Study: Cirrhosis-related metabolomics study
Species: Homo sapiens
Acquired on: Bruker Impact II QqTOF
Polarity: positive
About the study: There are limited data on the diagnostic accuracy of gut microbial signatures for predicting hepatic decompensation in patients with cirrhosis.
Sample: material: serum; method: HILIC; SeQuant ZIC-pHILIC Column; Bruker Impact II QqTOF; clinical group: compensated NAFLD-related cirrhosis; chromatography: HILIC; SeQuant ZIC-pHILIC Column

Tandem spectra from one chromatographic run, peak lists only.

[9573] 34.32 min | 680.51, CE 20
**high (over 20%)** 663.47, 664.47
**mid (5 to 20%)** 607.40, 608.40, 665.47

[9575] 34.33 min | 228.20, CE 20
**high (over 20%)** 95.09, 100.12

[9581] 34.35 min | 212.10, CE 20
**high (over 20%)** 212.10

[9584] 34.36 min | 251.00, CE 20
**high (over 20%)** 196.97, 223.98, 241.99, 250.99

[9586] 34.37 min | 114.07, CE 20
**high (over 20%)** 70.07, 114.07

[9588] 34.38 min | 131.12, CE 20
**high (over 20%)** 86.10
**mid (5 to 20%)** 89.07, 131.12

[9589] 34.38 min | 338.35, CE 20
**high (over 20%)** 90.06, 338.35

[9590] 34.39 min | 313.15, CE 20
**high (over 20%)** 91.06, 149.03, 311.21

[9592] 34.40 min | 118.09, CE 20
**high (over 20%)** 72.08
**mid (5 to 20%)** 70.07

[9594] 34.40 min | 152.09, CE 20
**high (over 20%)** 152.09

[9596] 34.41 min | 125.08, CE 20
**high (over 20%)** 84.05, 96.05, 108.05, 125.08

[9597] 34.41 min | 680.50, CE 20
**high (over 20%)** 607.40, 663.46, 664.46
**mid (5 to 20%)** 608.41, 665.47

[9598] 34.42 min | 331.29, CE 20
**high (over 20%)** 91.06, 149.03

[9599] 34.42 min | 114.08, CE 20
**high (over 20%)** 70.07, 114.07

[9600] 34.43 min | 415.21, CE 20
**high (over 20%)** 119.09

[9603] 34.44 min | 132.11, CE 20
**high (over 20%)** 86.10
**mid (5 to 20%)** 89.07

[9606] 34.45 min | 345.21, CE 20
**high (over 20%)** 313.28

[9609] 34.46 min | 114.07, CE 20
**high (over 20%)** 70.07, 114.07

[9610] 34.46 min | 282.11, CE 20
**high (over 20%)** 73.03, 282.11

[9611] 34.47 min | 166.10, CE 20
**high (over 20%)** 124.09

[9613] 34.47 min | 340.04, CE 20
**high (over 20%)** 90.06, 338.35

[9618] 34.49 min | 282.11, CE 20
**high (over 20%)** 73.03, 282.11

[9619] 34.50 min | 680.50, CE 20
**high (over 20%)** 607.40, 663.46, 664.47
**mid (5 to 20%)** 608.41, 665.48

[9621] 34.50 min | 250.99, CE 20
**high (over 20%)** 196.97, 223.98, 241.99, 250.99

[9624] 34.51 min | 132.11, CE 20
**high (over 20%)** 86.10
**mid (5 to 20%)** 89.08

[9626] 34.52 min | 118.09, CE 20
**high (over 20%)** 72.08
**mid (5 to 20%)** 70.07

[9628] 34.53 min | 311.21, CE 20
**high (over 20%)** 91.06, 149.03, 311.21

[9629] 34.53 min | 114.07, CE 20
**high (over 20%)** 70.07, 114.07

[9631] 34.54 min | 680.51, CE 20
**high (over 20%)** 663.46, 664.47
**mid (5 to 20%)** 607.40, 608.40, 665.48

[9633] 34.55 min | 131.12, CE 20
**high (over 20%)** 86.10
**mid (5 to 20%)** 89.07

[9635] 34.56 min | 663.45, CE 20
**high (over 20%)** 663.46

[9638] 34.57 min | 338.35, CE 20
**high (over 20%)** 90.06, 338.35

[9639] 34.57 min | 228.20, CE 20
**high (over 20%)** 81.07, 95.09, 109.11

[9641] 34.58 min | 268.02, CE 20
**high (over 20%)** 223.98, 241.99, 250.99, 251.99
**mid (5 to 20%)** 196.97

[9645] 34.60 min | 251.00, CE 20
**high (over 20%)** 196.97, 223.98, 241.99, 250.99

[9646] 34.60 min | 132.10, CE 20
**high (over 20%)** 86.10, 89.07

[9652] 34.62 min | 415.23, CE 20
**high (over 20%)** 119.09

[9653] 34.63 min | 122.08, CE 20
**high (over 20%)** 122.10

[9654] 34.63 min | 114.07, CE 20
**high (over 20%)** 70.07, 114.07

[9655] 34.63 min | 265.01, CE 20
**high (over 20%)** 223.98, 241.99, 250.99, 251.99

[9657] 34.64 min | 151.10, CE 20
**high (over 20%)** 95.06

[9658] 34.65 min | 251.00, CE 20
**high (over 20%)** 196.97, 223.98, 241.99, 250.99

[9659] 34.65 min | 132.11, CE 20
**high (over 20%)** 86.10, 87.10, 89.08
**mid (5 to 20%)** 72.05

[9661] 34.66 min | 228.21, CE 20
**high (over 20%)** 81.07, 95.09, 109.11

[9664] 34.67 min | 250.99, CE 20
**high (over 20%)** 196.97, 223.98, 241.99, 250.99

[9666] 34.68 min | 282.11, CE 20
**high (over 20%)** 73.03, 282.11

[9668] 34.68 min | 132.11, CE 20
**high (over 20%)** 86.10

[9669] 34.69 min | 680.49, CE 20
**high (over 20%)** 663.46, 664.47
**mid (5 to 20%)** 607.40, 608.40, 665.47

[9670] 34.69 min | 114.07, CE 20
**high (over 20%)** 70.07, 114.07

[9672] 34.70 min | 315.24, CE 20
**high (over 20%)** 91.06, 315.24

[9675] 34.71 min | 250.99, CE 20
**high (over 20%)** 196.97, 223.98, 241.99, 250.99

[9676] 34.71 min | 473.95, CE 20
**high (over 20%)** 114.07, 473.97

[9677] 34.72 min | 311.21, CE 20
**high (over 20%)** 91.06, 311.21

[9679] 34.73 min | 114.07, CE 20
**high (over 20%)** 70.07, 114.07

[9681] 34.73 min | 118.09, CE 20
**high (over 20%)** 72.08
**mid (5 to 20%)** 70.07

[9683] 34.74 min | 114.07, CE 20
**high (over 20%)** 70.07, 114.07

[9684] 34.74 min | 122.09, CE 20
**high (over 20%)** 122.10

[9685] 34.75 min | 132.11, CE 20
**high (over 20%)** 86.10

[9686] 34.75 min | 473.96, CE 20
**high (over 20%)** 464.96, 473.96

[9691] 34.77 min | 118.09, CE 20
**high (over 20%)** 72.08
